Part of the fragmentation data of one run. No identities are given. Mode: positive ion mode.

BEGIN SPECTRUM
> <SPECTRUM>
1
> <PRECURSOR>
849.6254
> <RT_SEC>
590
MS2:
184.070 3
365.100 2
366.119 2
661.610 2
662.620 1
782.559 2
849.627 100
END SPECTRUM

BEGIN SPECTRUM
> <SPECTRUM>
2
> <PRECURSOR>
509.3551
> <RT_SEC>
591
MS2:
289.160 6
507.342 5
509.356 100
END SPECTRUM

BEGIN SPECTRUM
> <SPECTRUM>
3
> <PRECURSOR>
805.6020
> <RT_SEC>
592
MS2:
146.982 1
184.074 8
365.102 1
749.514 1
805.602 100
END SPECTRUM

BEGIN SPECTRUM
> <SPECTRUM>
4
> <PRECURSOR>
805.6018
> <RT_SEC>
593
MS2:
146.978 1
184.073 6
185.079 1
365.106 1
625.525 1
749.509 1
805.601 100
END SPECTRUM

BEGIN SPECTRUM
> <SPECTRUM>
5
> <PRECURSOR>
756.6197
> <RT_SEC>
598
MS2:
86.097 1
89.060 1
131.106 1
184.074 100
185.078 4
257.249 3
315.293 2
365.112 1
756.617 1
END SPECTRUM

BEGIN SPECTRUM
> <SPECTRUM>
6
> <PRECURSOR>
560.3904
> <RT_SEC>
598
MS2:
203.054 3
333.191 7
365.109 7
560.391 100
END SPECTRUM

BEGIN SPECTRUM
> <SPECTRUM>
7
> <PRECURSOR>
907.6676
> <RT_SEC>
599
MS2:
258.251 1
305.983 3
365.104 2
907.670 100
END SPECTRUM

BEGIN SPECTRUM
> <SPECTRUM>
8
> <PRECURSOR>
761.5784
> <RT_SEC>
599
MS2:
124.999 2
184.074 100
185.077 6
758.015 1
758.530 1
761.575 73
END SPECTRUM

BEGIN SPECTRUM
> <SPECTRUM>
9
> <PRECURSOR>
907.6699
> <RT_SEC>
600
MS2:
284.822 1
305.983 3
365.102 1
905.651 1
907.668 100
END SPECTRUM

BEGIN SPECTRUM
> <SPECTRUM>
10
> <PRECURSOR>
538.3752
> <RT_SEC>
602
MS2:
203.055 5
282.279 6
365.110 4
538.378 100
END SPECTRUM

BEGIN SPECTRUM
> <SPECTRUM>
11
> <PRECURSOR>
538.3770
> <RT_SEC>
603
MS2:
203.054 4
282.282 6
289.161 4
299.302 4
505.336 3
538.378 100
END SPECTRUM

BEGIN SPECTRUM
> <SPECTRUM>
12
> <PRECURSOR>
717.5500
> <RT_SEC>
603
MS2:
308.296 1
365.103 1
575.502 2
576.508 2
577.520 2
578.520 1
579.548 1
717.548 100
END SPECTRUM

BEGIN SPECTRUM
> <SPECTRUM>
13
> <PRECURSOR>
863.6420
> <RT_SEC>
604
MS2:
169.194 1
264.270 1
365.101 2
521.519 1
859.681 1
863.645 100
END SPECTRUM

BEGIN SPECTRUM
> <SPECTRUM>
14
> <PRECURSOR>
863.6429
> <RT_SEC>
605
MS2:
184.072 1
264.269 1
265.271 1
365.105 1
520.506 1
863.643 100
END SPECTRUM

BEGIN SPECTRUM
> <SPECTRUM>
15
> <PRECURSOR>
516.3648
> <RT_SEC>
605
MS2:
516.361 100
END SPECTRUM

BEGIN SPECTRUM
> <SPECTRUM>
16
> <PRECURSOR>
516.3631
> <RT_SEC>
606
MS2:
505.333 5
516.365 100
END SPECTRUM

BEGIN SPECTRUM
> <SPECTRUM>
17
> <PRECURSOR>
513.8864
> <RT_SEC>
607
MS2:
505.343 100
END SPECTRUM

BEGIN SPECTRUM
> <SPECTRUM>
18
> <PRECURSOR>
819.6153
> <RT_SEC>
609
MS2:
184.074 8
185.074 1
365.106 2
819.617 100
END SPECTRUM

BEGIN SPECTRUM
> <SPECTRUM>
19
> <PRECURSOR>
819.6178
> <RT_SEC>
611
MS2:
184.073 9
185.079 1
365.102 1
819.617 100
END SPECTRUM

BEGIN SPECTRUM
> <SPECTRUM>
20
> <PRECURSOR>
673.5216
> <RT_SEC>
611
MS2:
184.072 6
203.061 3
365.106 12
575.487 4
577.508 4
673.525 100
END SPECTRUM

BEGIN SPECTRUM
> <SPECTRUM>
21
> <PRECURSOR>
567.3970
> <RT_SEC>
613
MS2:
162.908 3
203.054 6
282.284 8
289.161 5
310.315 7
311.312 3
327.333 3
567.398 100
END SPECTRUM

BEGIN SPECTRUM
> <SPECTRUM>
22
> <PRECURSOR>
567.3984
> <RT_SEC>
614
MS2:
282.279 11
310.309 7
447.303 4
563.375 6
567.397 100
END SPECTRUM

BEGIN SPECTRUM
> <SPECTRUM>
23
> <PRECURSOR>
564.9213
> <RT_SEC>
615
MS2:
203.055 79
231.083 56
282.276 100
310.318 73
365.107 76
563.377 89
END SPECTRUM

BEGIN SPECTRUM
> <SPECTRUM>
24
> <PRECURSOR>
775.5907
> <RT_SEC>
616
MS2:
184.074 4
284.812 1
337.272 2
365.111 1
389.303 1
631.570 1
632.577 1
775.591 100
END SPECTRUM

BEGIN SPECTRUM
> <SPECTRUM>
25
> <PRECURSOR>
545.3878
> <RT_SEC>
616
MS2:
184.887 4
447.297 4
545.386 100
END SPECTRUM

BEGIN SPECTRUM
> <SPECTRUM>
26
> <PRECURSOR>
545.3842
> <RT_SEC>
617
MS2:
487.364 2
545.385 100
END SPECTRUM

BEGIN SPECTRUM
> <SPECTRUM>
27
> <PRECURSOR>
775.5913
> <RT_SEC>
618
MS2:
184.074 6
365.105 2
389.305 1
631.560 1
775.591 100
END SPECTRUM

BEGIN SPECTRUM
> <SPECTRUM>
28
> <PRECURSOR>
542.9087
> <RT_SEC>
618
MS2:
447.296 51
499.278 100
505.331 54
END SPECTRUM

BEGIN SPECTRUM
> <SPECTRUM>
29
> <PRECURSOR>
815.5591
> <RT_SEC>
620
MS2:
117.091 4
184.074 61
185.077 4
186.125 3
365.113 3
447.298 4
563.375 2
679.461 5
680.471 2
813.522 2
815.557 100
END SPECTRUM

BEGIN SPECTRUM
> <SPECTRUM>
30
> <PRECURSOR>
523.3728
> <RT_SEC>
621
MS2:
521.302 7
523.373 100
END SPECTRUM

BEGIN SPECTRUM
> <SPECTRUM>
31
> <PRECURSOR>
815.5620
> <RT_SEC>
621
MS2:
99.079 3
184.075 62
185.074 3
365.110 3
389.249 2
447.282 5
505.331 5
563.379 3
621.407 3
813.620 3
815.560 100
END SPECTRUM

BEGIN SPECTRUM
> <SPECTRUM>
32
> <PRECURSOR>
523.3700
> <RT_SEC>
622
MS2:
184.073 7
190.903 10
523.372 100
END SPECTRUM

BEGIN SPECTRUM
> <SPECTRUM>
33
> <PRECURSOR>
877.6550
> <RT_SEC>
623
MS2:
184.074 1
305.988 2
365.106 2
877.659 100
END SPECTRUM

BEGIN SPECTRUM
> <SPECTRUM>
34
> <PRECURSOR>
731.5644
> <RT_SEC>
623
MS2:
117.092 4
184.074 35
190.894 4
203.051 3
204.088 4
284.816 4
365.109 4
728.476 5
731.565 100
END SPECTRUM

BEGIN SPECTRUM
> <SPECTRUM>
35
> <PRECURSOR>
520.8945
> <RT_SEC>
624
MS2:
520.580 100
END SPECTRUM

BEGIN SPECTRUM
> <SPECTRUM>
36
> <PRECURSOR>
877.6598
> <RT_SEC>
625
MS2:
203.058 2
305.973 3
365.106 7
877.660 100
END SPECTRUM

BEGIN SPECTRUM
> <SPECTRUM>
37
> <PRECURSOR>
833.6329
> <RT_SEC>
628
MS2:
115.076 2
117.091 2
175.135 3
184.074 5
365.104 3
447.292 3
833.633 100
END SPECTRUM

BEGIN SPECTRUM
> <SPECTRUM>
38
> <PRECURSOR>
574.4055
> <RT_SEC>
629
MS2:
571.057 18
571.396 5
572.039 6
574.406 100
END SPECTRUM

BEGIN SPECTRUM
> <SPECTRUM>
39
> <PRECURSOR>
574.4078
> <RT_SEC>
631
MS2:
571.054 24
571.382 16
572.027 5
574.406 100
END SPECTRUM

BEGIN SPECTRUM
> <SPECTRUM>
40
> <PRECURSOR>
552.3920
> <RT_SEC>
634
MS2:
117.093 3
365.108 4
550.630 22
552.394 100
END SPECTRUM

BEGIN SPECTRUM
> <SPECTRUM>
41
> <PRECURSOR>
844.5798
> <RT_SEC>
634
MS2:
117.088 5
184.071 3
186.123 5
365.102 6
447.288 3
505.329 3
563.380 5
621.402 4
679.468 4
841.317 4
842.103 3
844.580 100
END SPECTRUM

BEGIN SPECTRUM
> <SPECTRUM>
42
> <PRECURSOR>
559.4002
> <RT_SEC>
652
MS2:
365.107 6
559.400 100
END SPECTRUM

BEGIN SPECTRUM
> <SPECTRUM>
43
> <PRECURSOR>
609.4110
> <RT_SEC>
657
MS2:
203.054 6
365.108 6
389.248 4
447.293 4
505.341 5
607.493 4
609.414 100
END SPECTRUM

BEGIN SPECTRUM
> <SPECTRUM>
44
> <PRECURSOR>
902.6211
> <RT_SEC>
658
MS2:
117.092 3
157.127 4
215.147 5
389.242 3
447.289 3
505.338 4
601.527 3
621.418 3
679.461 4
680.457 3
737.503 3
899.350 3
902.622 100
END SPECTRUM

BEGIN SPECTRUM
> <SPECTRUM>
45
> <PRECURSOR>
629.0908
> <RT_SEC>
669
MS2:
365.103 8
380.244 5
409.266 6
629.094 100
END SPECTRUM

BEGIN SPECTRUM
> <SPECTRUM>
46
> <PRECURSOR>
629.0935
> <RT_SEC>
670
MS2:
203.052 4
365.100 5
389.246 4
447.296 4
467.310 3
621.429 3
629.092 100
END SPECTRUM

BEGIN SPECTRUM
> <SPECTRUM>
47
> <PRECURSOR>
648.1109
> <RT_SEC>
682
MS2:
337.098 7
365.101 7
648.106 100
END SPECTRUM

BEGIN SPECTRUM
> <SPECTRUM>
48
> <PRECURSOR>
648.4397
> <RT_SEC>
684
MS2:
351.224 3
365.108 3
380.250 5
409.256 3
447.292 3
621.424 3
645.499 3
648.440 100
END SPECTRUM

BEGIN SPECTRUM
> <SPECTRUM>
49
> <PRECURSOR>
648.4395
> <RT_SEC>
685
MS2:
337.110 2
365.107 4
389.243 3
409.267 3
448.294 2
467.307 2
505.340 3
648.440 100
END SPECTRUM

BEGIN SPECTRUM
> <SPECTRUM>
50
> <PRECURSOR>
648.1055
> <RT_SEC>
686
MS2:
117.092 2
331.207 3
365.102 5
380.245 2
447.295 5
467.305 4
505.332 3
563.385 4
621.416 3
646.468 2
648.107 100
END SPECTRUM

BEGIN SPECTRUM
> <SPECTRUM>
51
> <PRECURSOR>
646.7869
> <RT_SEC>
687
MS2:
365.108 98
366.113 63
389.246 74
409.268 99
438.286 83
438.792 60
447.294 84
467.306 62
467.816 70
481.310 74
496.329 100
505.335 72
525.348 57
563.386 63
END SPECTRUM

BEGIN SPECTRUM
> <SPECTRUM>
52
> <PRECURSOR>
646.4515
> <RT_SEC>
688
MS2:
186.123 54
365.109 100
389.258 57
409.274 75
438.290 55
447.300 59
467.309 86
496.331 51
505.334 56
END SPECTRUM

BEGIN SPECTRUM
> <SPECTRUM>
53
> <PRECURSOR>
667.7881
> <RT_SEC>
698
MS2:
203.058 5
342.224 4
365.103 12
409.267 5
417.239 5
621.423 4
651.440 7
667.788 100
END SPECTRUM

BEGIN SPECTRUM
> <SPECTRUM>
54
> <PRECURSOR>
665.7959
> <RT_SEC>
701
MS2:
365.105 100
389.250 84
409.267 63
429.287 46
438.290 49
447.295 49
467.816 48
475.284 59
632.425 46
649.409 56
651.433 65
663.780 46
END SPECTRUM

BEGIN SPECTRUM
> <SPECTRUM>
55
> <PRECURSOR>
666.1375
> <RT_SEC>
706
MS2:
365.104 100
438.783 76
467.307 90
495.261 74
END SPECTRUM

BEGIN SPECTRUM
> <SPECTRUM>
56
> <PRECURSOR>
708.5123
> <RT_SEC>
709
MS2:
365.105 3
383.144 3
439.206 11
440.214 2
495.268 74
496.270 22
497.278 3
551.328 100
552.330 33
553.336 9
554.323 3
607.392 93
608.396 43
609.402 7
663.453 98
663.531 2
664.458 44
665.460 10
705.458 3
708.513 7
END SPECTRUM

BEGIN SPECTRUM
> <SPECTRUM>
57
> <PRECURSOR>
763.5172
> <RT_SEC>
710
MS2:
101.072 100
102.071 6
184.070 4
357.897 4
409.269 3
END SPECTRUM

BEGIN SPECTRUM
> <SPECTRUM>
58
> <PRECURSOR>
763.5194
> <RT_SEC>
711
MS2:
101.071 100
117.093 5
184.076 5
365.109 9
728.461 6
END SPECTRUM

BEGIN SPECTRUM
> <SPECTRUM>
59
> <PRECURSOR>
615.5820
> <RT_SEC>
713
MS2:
365.109 3
615.580 100
END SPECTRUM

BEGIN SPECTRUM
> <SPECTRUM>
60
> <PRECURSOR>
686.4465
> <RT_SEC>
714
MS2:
87.048 4
117.092 3
417.242 3
423.266 4
452.277 4
649.411 4
670.775 3
671.099 4
671.466 3
686.447 100
END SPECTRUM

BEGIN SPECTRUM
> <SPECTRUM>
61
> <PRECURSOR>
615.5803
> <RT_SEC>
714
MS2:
135.006 5
615.579 100
END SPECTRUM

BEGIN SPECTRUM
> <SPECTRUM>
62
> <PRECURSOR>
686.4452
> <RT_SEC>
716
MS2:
438.793 3
475.286 4
533.339 5
591.383 4
649.414 3
671.447 3
683.429 3
684.442 5
686.450 100
END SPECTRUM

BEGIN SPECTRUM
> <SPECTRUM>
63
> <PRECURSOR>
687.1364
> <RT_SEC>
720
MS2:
351.225 3
365.096 3
447.297 3
559.519 3
615.496 7
616.497 8
670.790 5
680.467 3
685.436 47
687.137 100
END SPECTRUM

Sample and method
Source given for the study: food metagenome
Mass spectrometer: maXis
Sample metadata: method: C18 reverse phase, positive ESI, maXis Impact HD; material: food; extract: ethanol-water
Dataset: GFOP - Food - Plate1-26;28
Tags: Food, Global FoodOmics, GFOP, Beverage
